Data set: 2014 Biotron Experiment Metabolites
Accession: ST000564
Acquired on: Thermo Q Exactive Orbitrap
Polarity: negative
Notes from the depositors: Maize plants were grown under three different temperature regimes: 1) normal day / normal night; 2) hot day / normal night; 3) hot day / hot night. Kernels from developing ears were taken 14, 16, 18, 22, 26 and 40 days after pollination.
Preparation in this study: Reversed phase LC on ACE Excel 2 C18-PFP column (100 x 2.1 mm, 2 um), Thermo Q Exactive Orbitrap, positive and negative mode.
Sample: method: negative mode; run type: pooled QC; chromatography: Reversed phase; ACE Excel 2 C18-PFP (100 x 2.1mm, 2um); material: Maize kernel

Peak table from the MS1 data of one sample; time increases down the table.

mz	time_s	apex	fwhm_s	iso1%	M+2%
179.0559	508	1.6e4	8	-	-
239.9027	508	2.5e4	110	-	-
524.8475	508	1.7e4	13	-	-
146.9610	508	1.8e5	6	-	-
75.0081	508	6.7e4	2	-	-
90.9845	509	1.6e4	6	-	-
174.9338	509	2.7e4	4	-	-
112.9595	509	1.8e4	7	-	-
119.9469	509	1.5e4	5	-	-
166.9077	510	5.4e4	99	-	-
266.8475	510	2.1e4	2	-	-
275.9181	510	1.7e4	4	-	-
80.9743	511	8.8e4	662	-	-
153.0191	511	2.6e4	16	-	-
113.0105	511	1.8e4	6	-	-
126.0309	511	1.7e4	9	-	-
91.0214	511	1.6e4	6	-	-
112.9822	511	9.9e4	50	-	-
91.0008	511	6.8e4	48	-	-
217.1077	511	2.3e4	5	-	-
174.9497	512	3.1e4	4	-	-
508.8756	512	2.6e4	91	-	-
248.8998	512	2.6e4	84	-	-
93.0075	512	9.7e4	4	-	-
282.9362	512	1.5e4	10	-	-
90.9799	514	3.6e4	31	-	-
185.0816	514	3.4e4	7	-	-
222.9612	514	1.7e4	6	-	-
75.0081	514	7.0e4	5	-	-
138.8601	514	2.2e4	55	-	-
187.0975	514	3.6e4	11	-	-
174.9814	515	2.0e4	2	-	-
113.0114	515	1.8e4	7	-	-
90.9850	515	1.5e4	4	-	-
112.9603	516	2.1e4	4	-	-
324.9075	516	1.5e4	7	-	-
304.9137	516	1.5e5	307	9	-
246.9364	517	4.4e4	219	-	-
132.9917	517	1.5e4	4	-	-
93.0075	517	1.0e5	10	-	-
228.9023	517	1.5e4	3	-	-
178.9489	517	1.2e5	352	-	-
368.8891	518	5.9e4	215	-	-
91.0219	518	1.5e4	4	-	-
183.9916	518	3.4e4	31	-	-
361.2225	518	2.5e4	6	-	-
194.9884	518	9.4e4	73	-	-
75.0081	519	6.8e4	16	-	-
112.9604	519	1.9e4	12	-	-
113.0114	519	1.9e4	4	-	-
181.9319	520	1.8e4	15	-	-
121.0294	520	6.4e4	35	-	-
263.0506	520	6.1e4	6	15	-
311.9340	520	4.1e4	273	-	-
174.9814	520	2.1e4	6	-	-
325.0213	520	1.6e4	5	-	-
195.0636	521	1.4e5	5	-	-
140.9861	521	5.2e4	2	-	-
78.9585	521	3.4e4	11	-	-
257.0343	521	2.2e4	4	-	-
331.0382	521	2.0e4	4	-	-
216.9279	521	1.7e4	8	-	-
190.9913	522	5.6e4	16	-	-
376.9023	522	2.0e4	2	-	-
264.9343	522	1.5e4	6	-	-
112.9543	522	4.5e4	19	-	-
576.8635	522	1.5e4	2	-	-
452.8719	522	1.5e4	2	-	-
130.9924	523	3.0e4	40	-	-
245.1392	523	1.7e4	6	-	-
174.9818	524	1.6e4	4	-	-
140.9861	525	5.3e4	5	-	-
199.0972	526	1.9e4	5	-	-
143.0348	526	1.5e4	4	-	-
296.9812	526	1.5e4	7	-	-
113.0117	527	1.8e4	6	-	-
91.0219	528	1.5e4	2	-	-
556.8812	528	1.8e4	17	-	-
362.9408	528	1.6e4	7	-	-
132.9462	529	1.7e4	7	-	-
91.0127	529	6.1e4	19	-	-
429.2103	529	1.7e4	5	-	-
112.9605	529	1.8e4	4	-	-
145.0870	529	1.7e4	6	-	-
90.9850	529	1.5e4	12	-	-
217.1077	530	3.4e4	5	-	-
146.9610	530	1.8e5	16	-	-
361.2224	530	7.0e4	6	22	-
261.1340	530	3.4e4	4	-	-
113.0115	530	1.8e4	2	-	-
140.9861	531	5.0e4	9	-	-
187.0975	531	3.5e4	8	-	-
282.9361	531	1.7e4	4	-	-
179.9363	532	3.2e4	112	-	-
212.9788	532	2.8e4	49	-	-
244.9393	532	1.5e4	1	-	-
138.0309	532	1.5e4	3	-	-
239.0536	533	5.7e4	9	-	-
261.0349	533	3.3e4	8	-	-
127.0765	533	2.1e4	8	-	-
168.9891	534	2.2e4	26	-	-
75.0081	534	6.1e4	3	-	-
109.0406	534	1.6e4	6	-	-
146.9610	534	1.7e5	23	-	-
110.9842	534	1.5e4	8	-	-
94.9945	535	1.5e4	4	-	-
264.9343	535	1.8e4	9	-	-
90.9847	535	1.6e4	9	-	-
112.9599	536	2.2e4	9	-	-
576.8635	536	1.6e4	6	-	-
175.0974	536	3.6e4	15	-	-
442.8936	536	2.8e4	29	-	-
302.8991	536	3.0e4	5	-	-
178.9571	536	1.6e4	2	-	-
233.9305	536	1.5e4	10	-	-
157.0867	537	4.8e4	16	-	-
142.9959	537	3.2e4	158	-	-
134.0360	537	1.5e4	4	-	-
75.0081	537	6.8e4	7	-	-
112.9726	537	6.6e4	3	-	-
140.9861	537	5.7e4	6	-	-
90.9937	537	5.4e4	12	-	-
130.9655	537	2.7e4	121	-	-
266.9051	537	1.5e4	7	-	-
155.9913	538	1.9e4	4	-	-
114.0024	538	1.6e4	2	-	-
90.9807	538	3.3e4	5	-	-
113.0106	539	1.9e4	6	-	-
200.1289	539	6.0e4	4	-	-
329.1212	539	2.2e4	3	-	-
261.1340	539	9.5e4	4	17	-
201.1133	539	2.2e4	5	-	-
78.9585	540	3.3e4	24	-	-
252.9030	540	2.4e4	32	-	-
91.0265	540	3.4e4	13	-	-
98.9555	540	3.3e4	30	-	-
124.9834	541	3.9e4	54	-	-
388.9685	541	2.3e4	10	-	-
119.0249	541	1.5e4	5	-	-
257.1391	542	2.2e4	8	-	-
75.0082	542	6.5e4	2	-	-
140.9861	542	4.9e4	5	-	-
141.0194	542	1.5e4	4	-	-
91.0933	543	1.6e4	10	-	-
179.0348	543	2.4e4	5	-	-
254.9165	545	3.9e4	151	-	-
174.9497	545	3.6e4	6	-	-
440.8891	545	4.6e4	225	-	-
112.9542	545	4.5e4	11	-	-
130.9836	545	2.7e4	129	-	-
229.1078	545	1.7e4	2	-	-
113.0116	545	1.6e4	2	-	-
75.0081	546	7.1e4	6	-	-
112.9600	546	2.1e4	15	-	-
89.0240	546	1.1e5	72	-	-
231.1232	546	2.1e4	3	-	-
128.0102	547	6.5e4	544	-	-
436.8775	547	3.1e4	165	-	-
181.0714	547	1.6e4	4	-	-
123.0088	547	1.5e4	8	-	-
370.8857	548	2.3e4	11	-	-
650.8665	548	1.5e4	3	-	-
179.0746	548	5.7e4	6	-	-
361.2224	549	9.8e4	6	18	-
429.2108	549	2.3e4	7	-	-
143.0349	549	1.8e4	2	-	-
262.9111	549	1.5e4	2	-	-
303.9136	550	1.6e4	9	-	-
362.9409	550	1.5e4	12	-	-
185.0816	550	2.6e4	13	-	-
140.9861	551	6.1e4	9	-	-
288.9364	551	1.6e4	15	-	-
90.9848	551	1.6e4	12	-	-
176.9520	552	4.3e4	301	-	-
75.0081	552	6.2e4	2	-	-
149.0243	553	4.7e4	16	-	-
174.9497	553	3.3e4	9	-	-
140.0353	553	1.5e4	2	-	-
217.0117	554	1.6e4	6	-	-
75.0081	554	6.7e4	4	-	-
78.9585	554	3.2e4	11	-	-
113.0107	554	2.0e4	6	-	-
140.9805	554	1.6e4	6	-	-
91.0215	554	1.6e4	4	-	-
112.9822	555	9.9e4	4	-	-
72.9924	555	1.8e4	4	-	-
232.9350	556	1.5e4	8	-	-
90.9937	556	5.4e4	11	-	-
146.9234	556	5.2e4	110	-	-
174.9305	556	1.6e4	2	-	-
117.0457	557	1.6e4	5	-	-
129.0559	557	1.6e4	8	-	-
201.1132	557	1.5e4	2	-	-
112.9533	557	4.4e4	18	-	-
231.1234	557	1.5e4	4	-	-
146.9610	558	1.7e5	15	-	-
162.0772	558	1.5e4	2	-	-
243.1233	559	3.0e4	5	-	-
222.9150	559	2.0e4	2	-	-
90.9800	559	3.4e4	23	-	-
129.0194	559	2.5e4	21	-	-
75.0081	559	7.0e4	6	-	-
147.9419	559	1.5e4	6	-	-
94.9247	560	2.1e4	3	-	-
113.0115	560	1.9e4	4	-	-
267.0378	560	1.9e4	4	-	-
174.8872	560	1.6e4	4	-	-
345.0542	560	5.5e4	5	21	-
271.0497	560	5.5e4	4	-	-
413.0417	560	2.1e4	4	-	-
216.9280	560	1.7e4	2	-	-
339.0365	560	3.4e4	5	-	-
407.0239	560	1.8e4	4	-	-
277.0662	561	1.6e5	4	11	-
140.9861	561	5.8e4	5	-	-
112.9599	561	2.4e4	2	-	-
90.9847	561	2.0e4	2	-	-
126.0195	561	1.8e4	1	-	-
102.9486	561	5.8e4	136	-	-
100.0036	561	5.8e4	17	-	-
90.9938	562	5.6e4	11	-	-
174.9307	562	2.1e4	2	-	-
132.9462	562	1.7e4	5	-	-
147.9389	562	1.5e4	5	-	-
91.0257	562	3.3e4	4	-	-
213.0741	564	5.6e4	9	-	-
228.9023	564	1.7e4	2	-	-
91.0216	564	1.6e4	4	-	-
229.1077	565	2.0e4	5	-	-
140.9861	565	5.8e4	5	-	-
143.0714	565	2.4e4	23	-	-
198.9801	565	1.9e4	6	-	-
245.9887	566	2.6e4	11	-	-
113.0109	566	2.3e4	13	-	-
91.0216	566	1.6e4	2	-	-
155.9774	566	1.5e4	2	-	-
182.9457	566	1.5e4	4	-	-
180.9891	567	1.2e5	16	-	-
379.9215	567	2.9e4	121	-	-
231.1234	568	1.5e4	5	-	-
229.1443	568	1.8e4	2	-	-
140.9861	568	5.7e4	2	-	-
78.9585	569	3.5e4	27	-	-
174.9497	569	3.1e4	5	-	-
199.0973	569	5.3e4	6	17	-
243.1232	569	2.7e4	8	-	-
126.9050	569	1.7e4	8	-	-
109.0406	569	1.5e4	5	-	-
504.8650	570	1.8e4	10	-	-
126.0195	570	1.7e4	3	-	-
174.9816	570	1.5e4	2	-	-
530.8650	570	1.5e4	7	-	-
148.9494	571	1.7e4	5	-	-
244.9392	571	1.6e4	2	-	-
303.9131	571	1.6e4	2	-	-
129.9363	571	1.5e4	2	-	-
89.0240	572	1.2e5	22	-	-
112.9598	572	1.9e4	8	-	-
266.8474	572	1.8e4	3	-	-
90.9847	572	1.5e4	8	-	-
201.0404	573	1.6e4	2	-	-
146.9610	573	1.7e5	10	-	-
446.9055	574	1.1e5	297	-	-
282.1322	574	2.0e4	4	-	-
259.9187	574	1.8e4	1	-	-
214.1444	575	1.3e5	4	9	-
140.9861	576	6.2e4	6	-	-
112.9530	576	3.9e4	4	-	-
90.9799	576	3.5e4	16	-	-
192.9285	576	7.3e4	414	-	-
98.9555	576	3.8e4	37	-	-
343.2120	576	3.5e4	6	-	-
186.9389	576	1.8e4	19	-	-
112.9609	576	1.8e4	6	-	-
218.9996	576	1.5e4	4	-	-
106.0408	577	1.9e4	4	-	-
160.9758	577	3.8e4	227	-	-
316.8868	577	1.6e4	2	-	-
227.0926	577	7.3e4	5	14	-
132.9462	577	1.5e4	4	-	-
266.8475	579	1.6e4	6	-	-
174.9813	579	1.6e4	5	-	-
168.9892	579	1.6e4	3	-	-
89.0240	579	1.2e5	6	-	-
140.9861	580	6.9e4	8	-	-
327.9055	580	1.7e4	4	-	-
556.8810	580	1.9e4	21	-	-
91.0215	580	1.8e4	6	-	-
318.9519	580	1.8e4	9	-	-
113.0107	580	2.9e4	6	-	-
192.9323	580	1.6e4	10	-	-
174.9497	582	3.5e4	9	-	-
243.1232	582	2.7e4	5	-	-
138.0309	582	1.5e4	6	-	-
75.0081	582	8.2e4	34	-	-
136.9323	582	1.5e4	2	-	-
328.9031	582	2.4e4	17	-	-
126.0310	582	1.8e4	4	-	-
227.1284	583	5.4e4	5	16	-
488.8938	583	3.1e4	175	-	-
240.9109	583	1.5e4	5	-	-
462.8778	583	3.5e4	35	-	-
171.0661	584	3.1e4	8	-	-
112.9539	584	4.8e4	4	-	-
197.9022	585	1.7e4	2	-	-
146.9610	586	1.7e5	9	-	-
96.9597	586	1.8e5	2	-	-
114.9897	586	1.5e5	223	-	-
91.0126	586	5.4e4	37	-	-
153.0920	586	1.7e4	3	-	-
200.9863	588	1.5e4	2	-	-
324.9075	588	2.1e4	5	-	-
237.1128	588	7.6e4	5	11	-
98.0243	588	6.1e4	107	-	-
112.9598	588	2.8e4	4	-	-
388.9685	588	1.9e4	7	-	-
288.9363	588	1.7e4	6	-	-
305.1006	589	2.1e4	2	-	-
190.1163	589	2.0e4	10	-	-
143.0349	589	1.7e4	7	-	-
179.0348	589	1.6e4	6	-	-
89.0240	589	1.1e5	6	-	-
159.1026	589	3.5e4	6	-	-
140.9861	589	7.0e4	8	-	-
251.1288	589	2.4e4	4	-	-
112.8600	589	1.8e4	11	-	-
189.1132	590	1.5e5	16	-	-
113.0104	590	2.8e4	4	-	-
113.1102	590	2.8e4	46	-	-
91.0932	590	1.8e4	13	-	-
325.0880	590	1.7e4	11	-	-
171.1027	590	1.4e5	16	10	-
455.0717	590	2.4e4	5	-	-
91.0212	591	1.9e4	6	-	-
98.9649	591	1.5e4	4	-	-
144.0454	591	4.3e4	7	-	-
168.9891	591	1.7e4	3	-	-
239.0899	592	2.7e4	13	-	-
174.9817	592	1.6e4	5	-	-
257.1006	592	4.2e4	14	-	-
100.0037	592	5.7e4	243	-	-
193.0901	592	2.6e4	3	-	-
155.0714	593	1.6e4	5	-	-
430.8611	593	1.6e4	2	-	-
155.9774	594	1.7e4	1	-	-
142.9816	594	1.7e4	2	-	-
244.9473	594	3.2e4	197	-	-
113.0111	594	2.6e4	5	-	-
91.0218	594	1.9e4	4	-	-
186.9294	594	5.9e4	434	-	-
222.9615	594	1.6e4	3	-	-
140.9861	595	7.1e4	5	-	-
111.0312	595	1.6e4	5	-	-
90.9846	596	1.9e4	3	-	-
116.0351	596	1.8e4	7	-	-
414.8896	596	2.5e4	11	-	-
120.0202	596	1.6e4	5	-	-
510.8803	596	1.5e4	4	-	-
208.9839	597	1.6e4	5	-	-
146.9610	597	1.7e5	11	-	-
75.0081	597	6.6e4	4	-	-
582.8805	597	2.3e4	20	-	-
213.1131	597	2.1e4	4	-	-
314.9237	597	1.7e4	11	-	-
151.0123	597	1.7e4	10	-	-
91.0216	598	1.8e4	4	-	-
239.9028	598	1.7e4	5	-	-
223.0952	598	6.9e4	5	-	-
140.9861	598	6.0e4	2	-	-
291.0821	598	3.0e4	4	-	-
126.0196	598	1.6e4	3	-	-
87.0082	598	1.8e5	28	-	-
112.9722	598	6.9e4	3	-	-
113.0110	599	2.9e4	5	-	-
112.9594	599	2.3e4	3	-	-
91.0260	599	3.5e4	30	-	-
173.0817	599	2.0e4	10	-	-
132.9916	599	1.9e4	8	-	-
210.9833	599	1.5e4	3	-	-
143.0349	600	1.8e4	3	-	-
250.9759	600	1.6e4	8	-	-
103.0397	600	1.6e4	8	-	-
140.9861	600	6.4e4	1	-	-
331.1394	601	2.5e4	5	-	-
256.9203	601	2.0e4	6	-	-
184.9157	601	8.0e4	413	-	-
140.9861	602	6.5e4	2	-	-
185.0816	602	1.9e4	5	-	-
396.8913	602	1.6e4	3	-	-
88.9875	602	1.6e4	2	-	-
191.9462	602	1.9e4	11	-	-
343.2119	603	2.4e4	8	-	-
146.9610	603	1.6e5	3	-	-
112.9724	603	8.1e4	16	-	-
90.9937	603	5.3e4	19	-	-
132.9917	603	2.5e4	10	-	-
181.0715	603	1.7e4	17	-	-
213.0555	603	1.9e4	6	-	-
262.9758	603	1.9e4	15	-	-
148.9186	604	2.4e4	33	-	-
